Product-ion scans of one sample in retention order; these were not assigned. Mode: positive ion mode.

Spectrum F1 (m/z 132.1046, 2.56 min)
86.095 = 82, 87.099 = 74, 88.004 = 163, 115.971 = 25, 132.104 = 1000

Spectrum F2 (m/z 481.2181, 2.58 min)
84.083 = 91, 130.082 = 145, 141.099 = 59, 147.113 = 181, 160.043 = 65, 171.119 = 68, 202.033 = 61, 203.035 = 100, 205.141 = 70, 217.066 = 208, 256.957 = 47, 269.139 = 67, 291.924 = 46, 305.013 = 53, 309.134 = 47, 318.091 = 61, 322.142 = 45, 322.175 = 409, 323.186 = 127, 372.956 = 57, 463.187 = 51, 481.217 = 1000

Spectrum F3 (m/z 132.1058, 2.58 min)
86.095 = 182, 113.966 = 99, 132.105 = 1000

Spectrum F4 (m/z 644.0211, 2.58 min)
138.050 = 111, 185.117 = 173, 251.065 = 172, 289.851 = 108, 313.020 = 55, 315.166 = 93, 330.164 = 83, 391.837 = 74, 398.831 = 129, 414.020 = 109, 490.985 = 73, 546.159 = 120, 563.693 = 102, 587.201 = 82, 595.345 = 64, 598.115 = 138, 602.027 = 56, 626.892 = 108, 632.502 = 82, 640.274 = 83, 641.518 = 76, 644.015 = 1000

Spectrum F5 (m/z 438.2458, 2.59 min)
147.066 = 100, 174.983 = 260, 268.021 = 124, 343.023 = 79, 345.038 = 69, 345.093 = 48, 438.245 = 1000

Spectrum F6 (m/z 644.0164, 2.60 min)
130.050 = 695, 221.839 = 600, 223.063 = 965, 228.165 = 965, 262.889 = 624, 268.090 = 530, 287.021 = 506, 306.993 = 777, 309.006 = 729, 340.994 = 895, 352.988 = 847, 357.168 = 695, 382.926 = 777, 386.200 = 589, 441.540 = 706, 445.117 = 1000, 508.234 = 859, 542.975 = 683, 546.827 = 294, 581.918 = 341, 586.244 = 930, 611.110 = 777

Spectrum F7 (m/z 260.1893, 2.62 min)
147.068 = 121, 151.115 = 152, 185.079 = 111, 197.113 = 110, 202.118 = 95, 216.080 = 52, 225.904 = 125, 243.116 = 49, 252.106 = 81, 260.186 = 1000

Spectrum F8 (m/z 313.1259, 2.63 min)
137.092 = 47, 149.068 = 346, 160.110 = 245, 179.109 = 265, 188.059 = 258, 196.053 = 101, 220.972 = 258, 222.098 = 235, 241.952 = 191, 248.037 = 228, 264.901 = 279, 277.137 = 339, 279.237 = 201, 285.098 = 265, 313.123 = 1000

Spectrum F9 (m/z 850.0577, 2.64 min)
175.093 = 145, 226.918 = 123, 229.062 = 104, 241.109 = 115, 245.927 = 110, 279.114 = 110, 282.106 = 130, 332.965 = 124, 338.178 = 112, 360.946 = 115, 388.997 = 116, 411.007 = 126, 415.661 = 170, 419.969 = 116, 655.984 = 269, 675.989 = 193, 699.892 = 149, 710.940 = 109, 807.996 = 1000, 808.993 = 120, 845.583 = 242, 850.062 = 333

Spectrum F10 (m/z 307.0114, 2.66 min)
99.047 = 117, 148.074 = 108, 159.010 = 109, 159.096 = 111, 160.043 = 1000, 161.069 = 96, 162.037 = 91, 195.015 = 113, 206.022 = 125, 206.049 = 82, 239.048 = 95, 241.028 = 235, 248.062 = 57, 262.972 = 67, 263.155 = 104, 266.068 = 108, 271.033 = 73, 288.073 = 154, 295.073 = 171, 297.085 = 96, 298.051 = 96, 301.050 = 102

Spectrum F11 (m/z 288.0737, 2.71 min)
91.054 = 46, 114.039 = 134, 116.033 = 21, 120.015 = 48, 122.028 = 74, 148.078 = 25, 151.984 = 163, 153.979 = 38, 160.044 = 1000, 161.046 = 120, 162.041 = 36, 176.069 = 152, 177.032 = 58, 195.029 = 61, 203.081 = 30, 217.066 = 90, 220.047 = 45, 241.031 = 556, 241.068 = 30, 242.034 = 30, 243.032 = 40, 288.071 = 25

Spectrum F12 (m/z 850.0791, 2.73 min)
256.960 = 109, 341.097 = 114, 351.974 = 119, 355.957 = 137, 359.957 = 121, 367.171 = 134, 379.198 = 167, 431.953 = 124, 438.876 = 174, 519.259 = 114, 541.340 = 122, 543.945 = 112, 563.964 = 114, 575.112 = 109, 609.908 = 149, 655.010 = 162, 675.965 = 141, 685.288 = 139, 708.336 = 188, 808.001 = 1000, 808.098 = 146, 809.001 = 181

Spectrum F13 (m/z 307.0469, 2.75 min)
85.012 = 257, 122.042 = 190, 135.057 = 257, 151.983 = 385, 160.043 = 1000, 161.047 = 226, 174.054 = 187, 177.034 = 254, 179.041 = 193, 189.068 = 144, 191.067 = 266, 212.941 = 358, 221.125 = 193, 231.047 = 162, 241.029 = 596, 242.033 = 199, 246.126 = 171, 273.089 = 199, 283.038 = 187, 287.023 = 150, 288.173 = 147, 305.242 = 144

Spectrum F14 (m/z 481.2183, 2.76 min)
101.070 = 143, 130.053 = 425, 146.079 = 184, 147.078 = 1000, 147.113 = 624, 148.078 = 138, 160.043 = 350, 177.081 = 168, 217.063 = 266, 292.090 = 160, 310.125 = 153, 322.135 = 629, 322.176 = 464, 322.886 = 177, 323.149 = 164, 335.110 = 216, 363.154 = 143, 399.362 = 145, 431.209 = 179, 463.256 = 181, 464.206 = 175, 479.025 = 166

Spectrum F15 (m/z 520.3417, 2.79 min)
83.089 = 26, 89.065 = 32, 111.072 = 39, 133.088 = 261, 175.093 = 29, 216.136 = 29, 218.110 = 27, 221.140 = 33, 267.201 = 30, 283.175 = 26, 284.014 = 28, 353.250 = 25, 364.438 = 27, 404.487 = 38, 503.028 = 26, 503.307 = 575, 503.404 = 34, 504.261 = 32, 504.304 = 96, 505.313 = 40, 507.513 = 59, 520.335 = 1000

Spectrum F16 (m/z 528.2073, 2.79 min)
110.061 = 47, 140.075 = 159, 158.076 = 47, 176.090 = 136, 177.094 = 77, 178.076 = 68, 194.098 = 89, 217.063 = 43, 222.034 = 46, 246.155 = 61, 351.157 = 392, 352.150 = 103, 369.166 = 122, 370.160 = 54, 394.133 = 44, 447.041 = 41, 453.483 = 41, 510.184 = 41, 511.210 = 41, 525.229 = 69, 525.282 = 1000, 526.292 = 186

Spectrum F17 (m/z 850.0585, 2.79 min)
86.098 = 150, 148.081 = 124, 175.989 = 175, 186.128 = 150, 231.120 = 111, 337.942 = 99, 342.924 = 111, 367.184 = 102, 434.940 = 133, 440.009 = 133, 445.209 = 147, 583.995 = 299, 587.300 = 102, 621.101 = 122, 648.296 = 150, 655.988 = 145, 671.034 = 115, 775.852 = 108, 808.000 = 1000, 808.151 = 102, 809.021 = 168, 846.238 = 201

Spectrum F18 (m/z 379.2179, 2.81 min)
86.099 = 323, 99.046 = 225, 112.094 = 320, 160.061 = 456, 173.130 = 247, 174.082 = 209, 184.130 = 237, 197.112 = 263, 202.104 = 468, 216.123 = 396, 225.165 = 250, 231.110 = 263, 236.107 = 234, 237.199 = 206, 248.896 = 234, 257.102 = 554, 259.054 = 263, 260.119 = 437, 334.140 = 364, 368.223 = 456, 369.258 = 275, 379.215 = 1000

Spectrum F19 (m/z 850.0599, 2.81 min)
205.092 = 103, 214.096 = 121, 299.933 = 119, 337.301 = 113, 350.184 = 146, 418.153 = 165, 436.206 = 106, 451.961 = 113, 479.050 = 100, 493.007 = 100, 542.071 = 134, 543.945 = 104, 543.995 = 103, 546.233 = 97, 584.987 = 106, 622.007 = 103, 676.014 = 231, 693.992 = 133, 808.001 = 1000, 808.998 = 302, 846.909 = 130, 847.372 = 139

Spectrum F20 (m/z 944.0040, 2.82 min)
211.132 = 177, 229.092 = 241, 353.085 = 229, 389.889 = 305, 421.176 = 510, 435.760 = 201, 542.759 = 361, 609.816 = 365, 613.068 = 149, 615.158 = 133, 681.575 = 237, 688.552 = 189, 698.055 = 177, 718.451 = 233, 736.096 = 209, 740.940 = 357, 843.020 = 241, 870.787 = 197, 873.259 = 76, 904.398 = 434, 930.457 = 88, 943.992 = 1000

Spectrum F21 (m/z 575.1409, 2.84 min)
86.096 = 183, 160.051 = 204, 161.051 = 284, 172.039 = 172, 176.078 = 156, 207.105 = 223, 211.083 = 160, 217.059 = 185, 220.043 = 233, 227.125 = 134, 241.036 = 365, 243.031 = 134, 270.198 = 204, 272.941 = 185, 295.070 = 145, 307.117 = 149, 416.091 = 1000, 416.123 = 344, 417.094 = 166, 540.515 = 162, 571.765 = 147, 575.135 = 645

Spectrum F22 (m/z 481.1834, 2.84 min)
101.070 = 119, 130.056 = 173, 147.080 = 632, 160.042 = 193, 176.053 = 206, 176.071 = 123, 201.078 = 125, 217.061 = 200, 220.051 = 177, 233.112 = 121, 273.184 = 112, 304.125 = 121, 319.111 = 177, 322.142 = 1000, 324.863 = 171, 356.120 = 156, 359.113 = 171, 367.248 = 102, 443.499 = 119, 463.167 = 125, 479.130 = 148, 481.180 = 389

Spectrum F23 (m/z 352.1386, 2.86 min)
94.064 = 26, 114.041 = 30, 142.029 = 41, 148.074 = 38, 160.044 = 1000, 162.035 = 37, 171.061 = 25, 174.056 = 68, 176.071 = 157, 185.076 = 33, 189.074 = 43, 193.098 = 144, 194.095 = 29, 203.084 = 27, 217.067 = 180, 217.130 = 26, 220.041 = 96, 309.125 = 131, 310.134 = 54, 317.102 = 30, 335.105 = 190, 336.111 = 33

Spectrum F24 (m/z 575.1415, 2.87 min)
160.045 = 161, 178.000 = 131, 218.074 = 217, 218.123 = 163, 220.043 = 499, 221.043 = 141, 225.021 = 167, 241.028 = 744, 247.011 = 127, 271.079 = 151, 279.061 = 185, 289.054 = 193, 295.079 = 203, 309.140 = 147, 345.977 = 127, 416.096 = 1000, 489.014 = 129, 495.037 = 159, 498.169 = 129, 536.209 = 157, 538.004 = 133, 561.311 = 179

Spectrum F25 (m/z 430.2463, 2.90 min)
102.091 = 75, 109.029 = 27, 123.118 = 210, 124.117 = 123, 125.011 = 81, 159.061 = 81, 216.128 = 523, 220.033 = 123, 221.990 = 79, 231.185 = 135, 309.123 = 61, 342.799 = 108, 348.086 = 116, 355.100 = 40, 365.081 = 94, 367.035 = 173, 425.002 = 21, 430.248 = 1000

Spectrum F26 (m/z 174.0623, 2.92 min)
115.075 = 571, 126.953 = 312, 128.052 = 1000

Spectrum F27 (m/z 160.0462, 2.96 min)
114.038 = 1000, 114.148 = 60, 115.039 = 107, 119.960 = 135, 131.086 = 157, 131.970 = 122, 140.962 = 162

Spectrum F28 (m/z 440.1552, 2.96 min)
106.048 = 170, 160.044 = 1000, 176.069 = 184, 191.090 = 90, 217.066 = 132, 218.066 = 86, 220.040 = 207, 221.048 = 66, 256.098 = 147, 263.102 = 549, 268.122 = 65, 281.117 = 471, 295.101 = 93, 295.341 = 75, 295.909 = 95, 301.113 = 65, 313.106 = 98, 335.106 = 521, 336.052 = 108, 353.120 = 115, 376.049 = 71, 427.084 = 66

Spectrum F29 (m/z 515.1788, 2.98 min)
116.073 = 117, 121.088 = 127, 128.060 = 110, 160.046 = 615, 174.062 = 114, 176.070 = 111, 194.080 = 213, 197.097 = 94, 203.084 = 125, 210.053 = 92, 217.065 = 1000, 220.040 = 320, 320.127 = 140, 321.116 = 99, 335.099 = 638, 336.104 = 120, 338.122 = 332, 479.147 = 264, 497.107 = 148, 497.158 = 687, 498.172 = 341, 515.174 = 797

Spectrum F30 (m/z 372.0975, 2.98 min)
102.096 = 223, 120.078 = 203, 128.055 = 275, 160.046 = 557, 174.056 = 234, 177.080 = 229, 177.103 = 282, 178.108 = 207, 192.038 = 511, 193.038 = 522, 210.040 = 419, 253.136 = 286, 261.054 = 325, 265.078 = 236, 265.103 = 260, 273.059 = 306, 287.101 = 216, 291.070 = 1000, 292.067 = 528, 309.127 = 546, 331.118 = 238, 331.147 = 260

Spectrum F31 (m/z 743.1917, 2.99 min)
161.042 = 213, 188.039 = 158, 203.122 = 152, 230.132 = 175, 268.059 = 166, 275.106 = 145, 281.080 = 173, 299.073 = 156, 309.128 = 307, 348.072 = 168, 353.120 = 1000, 383.085 = 164, 391.061 = 307, 410.027 = 141, 422.133 = 141, 464.169 = 168, 466.140 = 248, 505.066 = 149, 540.155 = 141, 562.191 = 171, 580.005 = 145, 699.172 = 250

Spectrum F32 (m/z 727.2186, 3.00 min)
174.061 = 191, 176.093 = 57, 185.167 = 48, 228.140 = 58, 253.130 = 502, 254.136 = 102, 309.130 = 174, 331.108 = 419, 332.115 = 113, 353.114 = 510, 375.098 = 1000, 376.101 = 224, 376.152 = 80, 377.102 = 135, 425.094 = 75, 426.115 = 56, 466.130 = 48, 540.152 = 57, 585.126 = 48, 639.836 = 56, 656.178 = 64, 656.211 = 49

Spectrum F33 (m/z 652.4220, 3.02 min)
89.062 = 80, 133.086 = 185, 160.043 = 140, 175.103 = 62, 177.113 = 164, 182.150 = 75, 186.117 = 61, 190.073 = 85, 253.138 = 80, 257.090 = 77, 265.165 = 136, 297.100 = 62, 309.130 = 169, 353.117 = 236, 354.132 = 65, 522.268 = 62, 592.552 = 103, 635.379 = 159, 636.376 = 178, 636.423 = 130, 637.372 = 76, 652.415 = 1000

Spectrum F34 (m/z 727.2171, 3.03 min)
102.057 = 71, 128.051 = 48, 160.043 = 112, 174.062 = 67, 187.078 = 56, 230.117 = 49, 247.075 = 49, 253.131 = 337, 273.049 = 57, 276.101 = 51, 309.128 = 128, 331.113 = 286, 332.115 = 176, 335.112 = 52, 353.122 = 220, 354.129 = 86, 375.101 = 1000, 376.105 = 275, 377.093 = 75, 540.157 = 50, 544.768 = 56, 583.188 = 60

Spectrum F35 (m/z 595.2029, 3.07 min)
128.053 = 56, 160.045 = 436, 162.044 = 99, 174.061 = 324, 177.100 = 71, 181.062 = 66, 194.083 = 62, 217.063 = 96, 218.067 = 48, 220.044 = 71, 230.138 = 49, 236.117 = 47, 256.082 = 65, 292.108 = 50, 309.127 = 775, 310.126 = 345, 335.102 = 52, 336.108 = 69, 353.116 = 1000, 354.121 = 280, 355.110 = 99, 509.137 = 48

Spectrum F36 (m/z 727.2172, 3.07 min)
91.058 = 32, 114.044 = 33, 160.042 = 50, 174.061 = 31, 199.093 = 36, 250.034 = 32, 253.132 = 498, 254.130 = 48, 287.120 = 35, 291.064 = 38, 309.126 = 98, 310.131 = 32, 331.105 = 281, 332.108 = 72, 353.115 = 127, 354.110 = 33, 375.033 = 44, 375.096 = 1000, 376.096 = 228, 425.097 = 38, 577.216 = 34, 581.171 = 59

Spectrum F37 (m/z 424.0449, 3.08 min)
176.075 = 222, 186.981 = 198, 211.976 = 182, 215.016 = 201, 244.993 = 160, 256.069 = 323, 257.059 = 184, 265.118 = 251, 268.046 = 201, 273.014 = 190, 284.062 = 882, 284.123 = 249, 285.070 = 1000, 289.031 = 174, 289.102 = 214, 298.038 = 177, 309.125 = 187, 318.050 = 409, 334.051 = 158, 363.055 = 198, 370.118 = 179, 395.096 = 160

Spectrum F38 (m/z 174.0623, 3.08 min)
102.039 = 137, 128.054 = 369, 129.057 = 115, 174.059 = 1000

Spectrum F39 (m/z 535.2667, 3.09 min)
91.059 = 56, 160.045 = 291, 161.048 = 133, 162.036 = 60, 174.059 = 283, 177.103 = 59, 203.083 = 43, 217.066 = 61, 220.051 = 57, 233.066 = 42, 241.115 = 75, 260.993 = 41, 263.126 = 158, 284.065 = 57, 309.131 = 324, 310.139 = 73, 335.114 = 77, 353.114 = 1000, 354.118 = 288, 355.109 = 116, 356.111 = 71, 427.073 = 41

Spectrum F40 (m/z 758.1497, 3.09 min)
92.059 = 252, 192.019 = 323, 230.140 = 1000, 231.147 = 430, 256.064 = 391, 284.063 = 430, 291.026 = 636, 307.044 = 264, 309.124 = 373, 316.036 = 255, 318.048 = 480, 353.119 = 602, 363.041 = 373, 365.034 = 373, 381.061 = 375, 383.054 = 214, 514.209 = 380, 522.088 = 323, 592.178 = 461, 597.191 = 211, 671.161 = 382, 675.808 = 259

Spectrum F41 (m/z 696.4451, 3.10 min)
133.085 = 251, 134.095 = 67, 160.048 = 88, 164.047 = 77, 176.103 = 79, 195.108 = 66, 203.083 = 87, 221.139 = 106, 291.229 = 56, 309.128 = 108, 329.191 = 61, 340.139 = 67, 353.078 = 54, 353.124 = 206, 354.121 = 144, 622.031 = 120, 627.865 = 58, 679.420 = 79, 679.536 = 58, 680.425 = 73, 694.694 = 93, 696.440 = 1000

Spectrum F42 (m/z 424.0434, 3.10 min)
178.069 = 249, 190.090 = 175, 198.991 = 297, 205.970 = 135, 217.013 = 173, 245.018 = 167, 245.991 = 203, 251.179 = 185, 257.068 = 188, 265.138 = 147, 284.060 = 1000, 285.062 = 170, 288.063 = 259, 301.999 = 221, 303.273 = 228, 309.119 = 132, 318.059 = 213, 354.115 = 147, 363.036 = 129, 365.039 = 132, 380.072 = 180, 406.310 = 162

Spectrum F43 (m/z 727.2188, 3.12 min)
87.029 = 87, 160.044 = 75, 162.041 = 72, 174.055 = 104, 187.115 = 73, 253.131 = 546, 254.141 = 206, 274.063 = 57, 309.085 = 55, 309.126 = 125, 331.111 = 427, 332.119 = 121, 353.123 = 326, 354.107 = 89, 375.101 = 1000, 376.097 = 173, 376.117 = 191, 425.104 = 77, 506.102 = 61, 601.245 = 67, 668.313 = 79, 725.551 = 74

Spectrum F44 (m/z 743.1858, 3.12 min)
122.099 = 232, 160.045 = 549, 237.034 = 241, 247.090 = 400, 285.140 = 270, 309.125 = 432, 332.115 = 232, 353.120 = 1000, 354.119 = 365, 356.126 = 216, 391.076 = 213, 425.113 = 492, 432.088 = 251, 540.139 = 298, 541.152 = 213, 584.135 = 248, 597.270 = 238, 630.229 = 235, 655.178 = 257, 655.218 = 238, 685.705 = 378, 737.409 = 222

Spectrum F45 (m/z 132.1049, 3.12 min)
86.099 = 703, 113.962 = 104, 117.963 = 79, 132.102 = 1000

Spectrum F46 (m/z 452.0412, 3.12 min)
168.128 = 415, 169.958 = 276, 172.004 = 411, 174.064 = 317, 227.033 = 276, 235.994 = 297, 260.023 = 1000, 278.145 = 435, 289.021 = 333, 293.031 = 313, 298.042 = 301, 319.096 = 309, 320.035 = 285, 321.012 = 402, 332.023 = 305, 345.992 = 293, 353.938 = 289, 362.038 = 817, 380.040 = 342, 383.071 = 512, 414.831 = 337, 432.988 = 333

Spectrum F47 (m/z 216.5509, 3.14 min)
91.053 = 529, 136.965 = 386, 159.011 = 634, 160.051 = 320, 183.053 = 569, 183.133 = 333, 189.068 = 1000, 197.116 = 78, 199.097 = 654, 199.124 = 288, 200.196 = 177

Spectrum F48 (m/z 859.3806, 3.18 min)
175.120 = 279, 209.056 = 568, 224.102 = 299, 227.072 = 231, 284.085 = 273, 289.154 = 891, 353.112 = 359, 357.134 = 548, 371.117 = 231, 450.281 = 253, 454.190 = 410, 456.222 = 241, 468.135 = 667, 486.144 = 1000, 487.159 = 424, 519.245 = 486, 744.966 = 227, 773.340 = 209, 841.274 = 227, 842.266 = 241, 850.883 = 311, 859.374 = 582

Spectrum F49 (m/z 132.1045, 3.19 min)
86.100 = 709, 114.942 = 43, 132.105 = 1000

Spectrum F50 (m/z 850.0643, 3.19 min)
191.085 = 125, 209.965 = 115, 230.118 = 156, 268.119 = 113, 315.111 = 150, 321.912 = 117, 339.198 = 131, 353.120 = 136, 361.201 = 151, 369.162 = 120, 445.729 = 134, 471.963 = 132, 597.377 = 129, 630.979 = 127, 675.950 = 125, 675.991 = 302, 692.716 = 144, 790.422 = 211, 808.000 = 1000, 808.949 = 137, 809.015 = 230, 847.812 = 186

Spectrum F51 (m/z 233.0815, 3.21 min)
213.919 = 133, 233.082 = 1000

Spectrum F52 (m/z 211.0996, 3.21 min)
93.073 = 328, 105.040 = 448, 111.077 = 58, 119.090 = 266, 149.063 = 1000, 150.066 = 65, 193.142 = 247

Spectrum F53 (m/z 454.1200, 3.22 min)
120.063 = 187, 151.982 = 182, 160.045 = 227, 170.041 = 184, 176.071 = 628, 180.997 = 225, 190.873 = 198, 203.084 = 273, 214.896 = 222, 215.001 = 233, 239.122 = 257, 256.114 = 219, 257.133 = 184, 259.060 = 206, 277.131 = 166, 301.121 = 211, 305.088 = 214, 309.122 = 217, 335.109 = 198, 336.100 = 198, 371.082 = 235, 454.118 = 1000

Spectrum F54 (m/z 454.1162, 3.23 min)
98.023 = 506, 159.094 = 449, 160.040 = 519, 166.160 = 576, 189.050 = 620, 199.056 = 468, 201.122 = 620, 220.042 = 437, 223.095 = 544, 223.152 = 563, 259.069 = 487, 274.125 = 576, 277.134 = 1000, 279.044 = 456, 295.204 = 576, 301.116 = 449, 306.889 = 531, 335.105 = 981, 410.124 = 671, 436.244 = 462, 447.176 = 563, 451.295 = 551

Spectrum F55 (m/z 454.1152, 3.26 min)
146.083 = 590, 164.054 = 525, 176.067 = 446, 198.916 = 525, 222.123 = 576, 257.019 = 525, 257.128 = 525, 274.145 = 446, 277.147 = 497, 279.047 = 626, 283.150 = 525, 295.134 = 712, 307.118 = 489, 324.708 = 468, 334.088 = 439, 335.095 = 612, 335.834 = 554, 398.492 = 1000, 409.766 = 561, 410.111 = 410, 419.045 = 698, 425.061 = 396

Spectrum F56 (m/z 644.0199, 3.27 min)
163.940 = 376, 171.111 = 818, 188.040 = 268, 193.083 = 342, 197.132 = 557, 213.146 = 665, 326.127 = 389, 355.080 = 289, 382.127 = 362, 397.285 = 490, 416.801 = 329, 464.158 = 456, 501.798 = 255, 502.744 = 456, 513.038 = 1000, 524.231 = 846, 539.893 = 752, 574.824 = 356, 585.226 = 477, 596.790 = 550, 602.769 = 268, 627.894 = 268

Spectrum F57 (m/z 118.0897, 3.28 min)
116.959 = 146, 117.094 = 92, 118.086 = 1000, 118.130 = 123

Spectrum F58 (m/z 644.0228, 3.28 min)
132.103 = 443, 161.043 = 512, 172.113 = 473, 232.152 = 565, 313.196 = 664, 336.218 = 367, 348.159 = 443, 405.716 = 137, 409.137 = 450, 431.961 = 527, 489.760 = 557, 513.192 = 336, 525.824 = 336, 543.241 = 290, 560.793 = 458, 563.117 = 512, 572.343 = 542, 574.707 = 1000, 578.016 = 244, 588.791 = 473, 597.747 = 512, 627.824 = 321

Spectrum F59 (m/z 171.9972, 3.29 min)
82.076 = 48, 107.945 = 56, 127.115 = 196, 148.977 = 1000, 153.094 = 263

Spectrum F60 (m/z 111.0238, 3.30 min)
89.001 = 1000, 100.009 = 421, 104.017 = 965, 109.020 = 763

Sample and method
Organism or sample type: Homo sapiens
Mass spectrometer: maXis
Study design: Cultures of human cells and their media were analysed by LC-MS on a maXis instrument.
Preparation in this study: Extraction followed a lab SOP for saliva extraction; LC-MS/MS on a maXis instrument.
Run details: material: cell culture; method: maXis
Data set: Human cell cultures
